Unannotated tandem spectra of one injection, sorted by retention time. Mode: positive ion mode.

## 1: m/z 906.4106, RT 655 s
{"msms": [[265.2527, 2], [577.5160, 3], [578.5210, 5], [603.5330, 42], [604.5362, 81], [605.5474, 61], [606.5505, 100], [607.5601, 12], [608.5665, 9], [631.5633, 3], [632.5674, 7], [888.8068, 4]]}

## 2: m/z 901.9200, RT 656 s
{"msms": [[59.0628, 3], [577.5154, 9], [591.5311, 12], [593.5458, 14], [600.5081, 4], [601.5170, 48], [602.5200, 100], [603.5358, 27], [604.5348, 52], [605.5450, 12], [619.5581, 8], [619.5771, 4], [866.7704, 3], [884.7773, 21]]}

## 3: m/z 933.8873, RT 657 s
{"msms": [[59.0633, 30], [602.5239, 11], [603.5241, 29], [604.5327, 55], [605.5406, 55], [606.5394, 46], [607.5544, 13], [608.5603, 8], [630.5480, 14], [631.5578, 37], [632.5643, 68], [633.5699, 100], [634.5760, 98], [635.5840, 32], [636.5895, 23], [659.5833, 4], [909.7825, 14], [916.8217, 22]]}

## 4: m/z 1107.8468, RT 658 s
{"msms": [[116.9689, 3], [195.0353, 59], [259.0659, 7], [826.8250, 2], [867.8112, 2], [871.7742, 32], [897.7783, 1], [913.7868, 3], [925.8284, 2], [1047.7245, 2], [1107.8414, 100]]}

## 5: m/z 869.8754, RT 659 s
{"msms": [[579.5311, 15], [580.5365, 56], [581.5388, 100], [582.5428, 76]]}

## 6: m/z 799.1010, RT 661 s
{"msms": [[217.0170, 45], [411.0443, 100], [587.0576, 3], [605.0752, 23], [724.6973, 2], [725.7053, 9], [799.1017, 13]]}

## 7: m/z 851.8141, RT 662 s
{"msms": [[550.4852, 1], [551.5013, 7], [552.5032, 12], [577.5174, 17], [578.5195, 34], [580.5343, 1], [778.7313, 2], [818.6389, 1], [851.8074, 100]]}

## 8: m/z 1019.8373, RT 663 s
{"msms": [[825.8122, 100], [937.8156, 13], [1019.8341, 23]]}

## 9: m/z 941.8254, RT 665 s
{"msms": [[59.0642, 2], [265.2499, 2], [339.2808, 1], [341.3015, 1], [369.3386, 1], [577.5148, 8], [603.5274, 9], [605.5480, 16], [631.5638, 16], [632.3819, 1], [633.5772, 20], [635.5890, 2], [644.5926, 2], [659.5927, 11], [924.8230, 2], [932.8517, 3], [938.8568, 1], [941.8242, 100]]}

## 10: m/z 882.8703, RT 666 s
{"msms": [[552.5054, 1], [553.5098, 1], [579.5303, 6], [580.5352, 19], [581.5383, 20], [607.5621, 3], [608.5649, 10], [609.5692, 13], [809.7870, 2], [882.8641, 100]]}

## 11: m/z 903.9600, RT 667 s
{"msms": [[601.5135, 4], [602.5206, 10], [603.5312, 49], [604.5352, 100], [605.5483, 5], [606.5507, 9], [630.5471, 2], [886.7856, 7]]}

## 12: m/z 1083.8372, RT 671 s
{"msms": [[116.9691, 2], [134.9812, 2], [195.0352, 71], [196.0409, 1], [913.7878, 2], [925.7987, 7], [925.8266, 4], [963.7952, 4], [963.8688, 1], [1005.7249, 2], [1083.8380, 100]]}

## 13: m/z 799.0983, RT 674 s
{"msms": [[217.0168, 56], [393.0392, 2], [411.0451, 100], [587.0612, 5], [605.0783, 21], [725.7009, 6], [799.0961, 7]]}

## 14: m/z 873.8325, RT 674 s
{"msms": [[184.0761, 17], [573.4913, 32], [574.4851, 42], [575.5015, 38], [576.5067, 100], [578.5167, 11], [591.5624, 10], [599.4921, 12], [599.5137, 10], [600.5057, 51], [601.5159, 23], [602.5136, 49], [687.6408, 5], [688.6274, 62], [838.7366, 5], [856.7361, 44], [869.7982, 19], [869.8629, 10]]}

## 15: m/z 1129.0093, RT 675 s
{"msms": [[261.2195, 1], [547.4699, 1], [549.4836, 2], [551.4988, 1], [573.4850, 12], [575.4987, 14], [577.5159, 11], [599.5009, 7], [601.5169, 5], [603.5283, 6], [605.5463, 1], [829.7221, 9], [831.7341, 3], [837.7155, 1], [855.7381, 40], [857.7545, 3], [1111.9795, 3], [1128.9994, 100]]}

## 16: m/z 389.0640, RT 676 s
{"msms": [[116.9680, 33], [134.9786, 5], [152.9882, 2], [195.0360, 100], [302.9703, 2], [345.0204, 2], [371.0555, 22], [389.0665, 7]]}

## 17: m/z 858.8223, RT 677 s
{"msms": [[184.0744, 7], [369.3467, 9], [370.3536, 15], [535.5446, 5], [559.5382, 15], [559.5535, 7], [561.4830, 4], [561.5604, 72], [573.4903, 15], [585.5537, 6], [585.5827, 9], [673.6064, 7], [738.5725, 22], [763.4991, 18], [793.5197, 12], [798.6246, 17], [841.8129, 7], [858.8350, 100]]}

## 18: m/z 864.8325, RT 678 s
{"msms": [[537.5225, 3], [563.5342, 38], [565.5528, 100], [577.5146, 17], [579.5347, 5], [591.5665, 93], [593.5814, 8], [605.5482, 11], [619.5981, 2], [847.8066, 19], [864.8268, 93]]}

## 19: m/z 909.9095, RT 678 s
{"msms": [[551.4982, 4], [552.5043, 5], [579.5309, 7], [580.5363, 11], [607.5641, 49], [608.5682, 100], [635.5936, 10], [636.5982, 24]]}

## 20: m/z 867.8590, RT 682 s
{"msms": [[59.0628, 1], [207.9971, 1], [579.5308, 5], [580.5330, 10], [594.5558, 2], [714.7149, 1], [724.6980, 2], [754.7449, 1], [780.7612, 16], [789.5621, 1], [794.7573, 3], [794.7703, 3], [807.5931, 1], [807.6095, 1], [853.8446, 24], [865.1433, 1], [867.8574, 100]]}

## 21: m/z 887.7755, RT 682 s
{"msms": [[59.0625, 9], [195.0333, 2], [597.4822, 2], [616.5608, 4], [827.5022, 3], [870.3796, 4], [879.7501, 5], [879.8631, 2], [887.7858, 100]]}

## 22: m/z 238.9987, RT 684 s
{"msms": [[116.9688, 9], [122.9848, 3], [163.0734, 21], [180.9858, 4], [197.0336, 12], [238.9994, 100]]}

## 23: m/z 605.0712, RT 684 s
{"msms": [[207.1015, 4], [217.0180, 100], [263.1607, 6], [325.1148, 4], [397.0292, 11], [411.0453, 83], [544.9146, 3], [545.0200, 13], [605.0703, 11]]}

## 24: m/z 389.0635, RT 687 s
{"msms": [[116.9687, 36], [134.9780, 5], [152.9890, 2], [195.0358, 100], [315.0156, 3], [329.0053, 3], [371.0538, 18], [389.0670, 5]]}

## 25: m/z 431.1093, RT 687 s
{"msms": [[116.9691, 19], [134.9795, 4], [195.0368, 70], [237.0822, 100]]}

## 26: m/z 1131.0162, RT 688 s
{"msms": [[549.4869, 2], [551.4919, 3], [573.4813, 3], [575.4987, 15], [577.5164, 21], [579.5294, 2], [601.5142, 10], [603.5345, 6], [605.5502, 3], [780.7584, 2], [829.7255, 3], [831.7379, 4], [853.8516, 6], [857.7563, 27], [966.8443, 3], [1070.7678, 1], [1113.9811, 3], [1131.0170, 100]]}

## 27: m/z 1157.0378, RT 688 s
{"msms": [[573.4889, 1], [575.5020, 6], [577.5151, 8], [599.4962, 2], [601.5141, 15], [603.5317, 17], [605.5478, 2], [855.7152, 1], [855.7448, 2], [857.7554, 16], [859.7473, 1], [859.7772, 2], [883.7667, 19], [885.7745, 1], [992.8607, 2], [1139.9958, 3], [1153.3208, 1], [1157.0310, 100]]}

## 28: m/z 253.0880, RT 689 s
{"msms": [[59.0630, 39], [88.9386, 3], [114.9533, 3], [116.9681, 77], [134.9789, 5], [152.9916, 3], [195.0358, 100], [253.0893, 12]]}

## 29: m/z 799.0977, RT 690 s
{"msms": [[217.0172, 58], [393.0349, 4], [409.7476, 2], [411.0453, 100], [587.0653, 4], [605.0703, 26], [799.1021, 18]]}

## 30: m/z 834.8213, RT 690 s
{"msms": [[533.5247, 4], [535.4672, 4], [535.5427, 59], [537.4870, 3], [549.4971, 1], [561.4680, 2], [561.4971, 2], [561.5558, 54], [563.4979, 3], [563.5757, 12], [575.4971, 2], [589.5836, 2], [649.5252, 1], [747.4847, 2], [747.5042, 3], [774.9044, 2], [817.7925, 2], [834.8242, 100]]}

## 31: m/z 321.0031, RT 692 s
{"msms": [[238.9997, 100], [260.9854, 4], [262.9822, 9], [321.0023, 19]]}

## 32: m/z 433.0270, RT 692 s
{"msms": [[104.9919, 13], [186.9913, 17], [217.0207, 8], [221.0084, 16], [238.9990, 100], [268.9991, 27], [303.0108, 5], [314.9966, 2], [433.0318, 24]]}

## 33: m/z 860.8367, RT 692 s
{"msms": [[533.5182, 3], [559.5406, 11], [561.4805, 10], [561.5560, 39], [561.5803, 8], [563.4933, 3], [563.5699, 34], [575.5005, 9], [587.4968, 15], [587.5694, 19], [589.5073, 5], [589.5312, 5], [589.5833, 9], [675.6173, 46], [765.4996, 4], [843.7144, 3], [843.8055, 4], [860.8336, 100]]}

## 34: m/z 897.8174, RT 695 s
{"msms": [[207.9991, 1], [554.5835, 1], [599.4839, 1], [600.5035, 3], [602.5069, 1], [712.6310, 1], [712.6526, 1], [810.6119, 1], [824.7945, 2], [824.8286, 1], [837.6032, 1], [879.8547, 1], [880.7233, 1], [880.7550, 1], [880.8870, 1], [897.8173, 100]]}

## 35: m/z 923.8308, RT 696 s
{"msms": [[819.4750, 1], [850.8258, 1], [923.8330, 100]]}

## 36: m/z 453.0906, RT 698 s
{"msms": [[217.0173, 36], [259.0648, 100], [453.0931, 31]]}

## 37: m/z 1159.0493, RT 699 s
{"msms": [[575.4993, 6], [577.5148, 12], [579.5327, 2], [601.5167, 4], [603.5323, 22], [605.5471, 13], [631.5696, 1], [686.1617, 1], [831.7397, 1], [857.7544, 10], [859.7700, 16], [861.7799, 1], [867.7709, 1], [885.7866, 16], [887.8050, 1], [994.8812, 5], [1142.0276, 6], [1159.0490, 100]]}

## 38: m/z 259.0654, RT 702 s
{"msms": [[98.9719, 6], [114.9179, 1], [156.9600, 2], [157.9714, 3], [158.0183, 2], [176.0258, 1], [180.9772, 1], [198.9565, 5], [217.0170, 18], [218.0190, 17], [219.0416, 1], [236.0356, 1], [259.0664, 100]]}

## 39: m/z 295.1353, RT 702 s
{"msms": [[114.9516, 2], [116.9685, 52], [134.9779, 7], [195.0358, 89], [237.0831, 100], [295.1373, 5]]}

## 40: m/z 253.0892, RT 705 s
{"msms": [[59.0635, 40], [88.9372, 3], [114.9532, 3], [116.9687, 73], [134.9790, 6], [152.9892, 3], [195.0364, 100], [253.0896, 11]]}

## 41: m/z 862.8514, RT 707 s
{"msms": [[519.5135, 5], [533.5241, 6], [535.5456, 2], [547.5405, 4], [561.5577, 8], [563.5059, 9], [563.5740, 37], [575.5008, 4], [575.5707, 3], [577.5159, 4], [577.5875, 2], [589.5157, 6], [589.5919, 27], [591.5335, 2], [591.6057, 26], [603.5266, 3], [775.5248, 4], [862.8535, 100]]}

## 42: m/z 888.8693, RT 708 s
{"msms": [[59.0633, 8], [547.5474, 4], [561.5527, 7], [587.5731, 5], [589.5167, 45], [589.5872, 74], [591.5316, 18], [591.6044, 16], [591.6280, 4], [601.5186, 11], [603.5220, 16], [605.5511, 4], [615.5269, 5], [615.6005, 7], [617.6184, 28], [703.6601, 15], [871.7667, 6], [888.8673, 100]]}

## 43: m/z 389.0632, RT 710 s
{"msms": [[116.9684, 32], [134.9786, 4], [152.9881, 2], [195.0365, 100], [371.0542, 19], [389.0647, 7]]}

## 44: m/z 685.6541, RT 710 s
{"msms": [[123.1172, 2], [341.0146, 1], [491.3906, 1], [502.8791, 1], [625.3131, 1], [649.1146, 3], [683.2317, 1], [685.6598, 100]]}

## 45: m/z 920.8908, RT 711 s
{"msms": [[59.0627, 4], [551.5028, 4], [563.5338, 10], [565.5509, 4], [577.5146, 10], [591.5700, 15], [593.5845, 12], [605.5437, 7], [619.5994, 24], [621.6121, 76], [635.5742, 4], [647.6289, 100], [661.6201, 5], [832.5659, 3], [833.6100, 6], [860.6082, 3], [903.8686, 19], [920.8862, 100]]}

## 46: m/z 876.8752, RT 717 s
{"msms": [[575.5031, 7], [576.5046, 5], [577.5149, 100], [577.5883, 5], [578.5237, 3], [579.5287, 6], [602.5203, 3], [603.5320, 60], [605.5453, 4], [605.6207, 3], [691.6482, 6], [859.7692, 3]]}

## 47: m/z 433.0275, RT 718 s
{"msms": [[104.9945, 8], [128.9568, 2], [186.9955, 17], [195.0386, 3], [197.0400, 3], [217.0179, 13], [221.0144, 4], [237.0860, 6], [238.0938, 4], [239.0001, 100], [239.0895, 9], [263.0553, 4], [268.9971, 36], [303.0090, 4], [314.9915, 3], [345.0569, 6], [433.0297, 37]]}

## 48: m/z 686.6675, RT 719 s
{"msms": [[123.1180, 3], [429.0923, 1], [431.0824, 1], [523.4603, 1], [523.4775, 1], [635.3690, 1], [649.6139, 1], [650.1208, 4], [669.4335, 1], [684.4295, 1], [684.4609, 1], [686.6649, 100]]}

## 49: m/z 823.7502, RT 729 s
{"msms": [[523.4616, 4], [524.4712, 9], [549.4881, 17], [550.4882, 38], [551.5026, 11], [552.5081, 11], [564.4949, 2], [577.5071, 4], [577.5444, 2], [578.5212, 10], [623.7578, 2], [741.5682, 2], [745.5359, 3], [763.3078, 2], [763.4672, 4], [763.5479, 16], [821.0042, 2], [823.7562, 100]]}

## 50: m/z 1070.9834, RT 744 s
{"msms": [[547.4761, 1], [575.5020, 11], [577.5156, 1], [603.5300, 5], [685.6098, 1], [769.7046, 1], [771.7185, 15], [773.7348, 7], [797.7345, 10], [799.7493, 6], [906.7597, 1], [1053.9517, 1], [1053.9801, 2], [1070.9948, 100]]}

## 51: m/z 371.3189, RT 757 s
{"msms": [[59.0629, 28], [116.9682, 45], [118.9837, 2], [129.0545, 4], [134.9787, 5], [159.0158, 2], [184.8553, 4], [195.0359, 100], [232.9843, 2], [267.0009, 3], [268.2607, 3], [268.9511, 11], [288.9933, 3], [295.0038, 3], [310.9975, 16], [329.0083, 31], [353.0448, 7], [371.3205, 8]]}

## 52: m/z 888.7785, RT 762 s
{"msms": [[59.0641, 4], [575.5024, 3], [589.5176, 15], [591.5322, 5], [601.5125, 5], [601.5398, 1], [603.5355, 6], [689.6404, 1], [703.6550, 12], [741.4594, 1], [801.5334, 12], [806.5969, 1], [828.4781, 2], [828.4981, 3], [871.3636, 3], [871.7627, 1], [871.9125, 1], [888.7835, 100]]}

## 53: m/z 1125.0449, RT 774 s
{"msms": [[601.5170, 14], [603.5333, 1], [825.7642, 18], [827.7819, 15], [1108.0177, 5], [1125.0454, 100]]}

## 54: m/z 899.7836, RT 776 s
{"msms": [[195.0389, 2], [208.0006, 1], [237.0821, 5], [339.2875, 1], [599.5016, 9], [600.5037, 15], [601.5164, 11], [602.5211, 19], [602.5621, 1], [603.5247, 1], [604.5249, 1], [705.5073, 1], [839.4244, 1], [839.4678, 1], [839.5416, 3], [882.7564, 10], [896.8666, 1], [899.7834, 100]]}

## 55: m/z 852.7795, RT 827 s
{"msms": [[239.2342, 2], [551.5002, 36], [552.5065, 14], [553.5060, 10], [577.5125, 9], [578.5205, 32], [579.5292, 100], [792.4723, 6], [801.6349, 5], [817.6660, 13], [819.6353, 6], [835.6777, 4]]}

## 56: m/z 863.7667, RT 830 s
{"msms": [[59.0641, 4], [563.5085, 4], [564.5043, 4], [576.4976, 2], [577.5214, 1], [590.5295, 2], [776.5332, 7], [863.7778, 100]]}

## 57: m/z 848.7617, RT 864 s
{"msms": [[547.4667, 3], [549.4879, 21], [551.4987, 12], [575.4996, 49], [576.5147, 2], [577.5157, 22], [603.5347, 3], [661.6148, 1], [662.6282, 1], [663.6122, 11], [831.7380, 1], [848.7657, 100]]}

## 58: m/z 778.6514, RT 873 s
{"msms": [[193.0171, 4], [209.0102, 3], [221.0465, 13], [237.0423, 8], [253.0379, 3], [461.2892, 3], [473.3266, 15], [479.3006, 7], [491.3377, 16], [725.6159, 4], [731.5829, 4], [743.6195, 100], [760.6290, 2], [761.6237, 24], [778.6541, 78]]}

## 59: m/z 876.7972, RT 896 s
{"msms": [[575.5050, 6], [576.5010, 6], [577.5139, 64], [578.5256, 4], [579.5200, 3], [602.5367, 3], [603.5333, 36], [605.5201, 2], [605.5430, 3], [690.6277, 3], [690.6541, 2], [691.6490, 14], [754.8527, 2], [859.7464, 2], [876.7959, 100]]}

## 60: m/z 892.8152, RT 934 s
{"msms": [[59.0629, 6], [323.0975, 6], [339.0923, 2], [575.3663, 5], [589.5507, 2], [591.3602, 3], [593.3859, 3], [707.5876, 3], [707.6149, 2], [810.5833, 4], [815.6443, 4], [827.6585, 26], [845.6318, 4], [845.6633, 14], [845.6979, 5], [857.7048, 41], [875.7159, 17], [892.8081, 100]]}

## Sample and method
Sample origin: Mus musculus
Genotype: db/db diabetic
Material: Sciatic Nerve
Health: diabetic
Method: positive ion mode
Title: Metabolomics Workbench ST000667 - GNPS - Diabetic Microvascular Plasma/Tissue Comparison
